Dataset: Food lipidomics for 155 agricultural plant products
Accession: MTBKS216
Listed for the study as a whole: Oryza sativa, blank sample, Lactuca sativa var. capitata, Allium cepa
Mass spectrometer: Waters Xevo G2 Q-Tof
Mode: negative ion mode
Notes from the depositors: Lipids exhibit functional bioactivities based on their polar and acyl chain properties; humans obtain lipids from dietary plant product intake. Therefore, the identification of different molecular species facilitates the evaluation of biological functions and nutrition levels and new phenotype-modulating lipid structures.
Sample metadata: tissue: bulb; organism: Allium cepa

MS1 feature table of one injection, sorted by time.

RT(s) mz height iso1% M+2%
431 187.942 2.6e2 - -
431 124.050 1.7e2 - -
431 142.880 3.7e2 - -
431 199.803 3.1e2 - -
431 872.634 3.0e2 - -
432 697.465 6.2e2 - -
432 842.587 2.0e2 - -
432 195.811 5.9e2 - -
432 1089.861 2.7e2 - -
432 142.883 2.5e2 - -
432 842.608 2.2e2 - -
433 696.469 1.7e2 - -
433 159.975 3.0e2 - -
433 320.713 5.8e2 - -
433 691.440 5.3e2 - -
433 124.053 4.3e2 - -
433 101.934 2.8e2 - -
433 257.814 2.1e2 - -
433 142.885 3.2e2 - -
434 1448.942 4.9e2 - -
434 123.055 3.0e2 - -
434 204.937 2.0e2 - -
434 127.050 3.2e2 - -
434 320.720 3.5e2 - -
435 1062.854 6.1e2 - -
435 691.427 5.2e2 - -
435 341.911 2.9e2 - -
435 263.893 2.0e2 - -
435 673.469 1.9e2 - -
435 672.489 1.8e2 - -
435 324.712 2.5e2 - -
436 187.942 4.4e2 - -
436 629.561 3.6e2 - -
436 221.842 3.3e2 - -
436 130.042 2.2e2 - -
436 485.281 2.0e2 - -
436 162.839 1.9e2 - -
436 221.837 2.6e2 - -
437 322.713 6.4e2 - -
437 219.846 5.5e2 - -
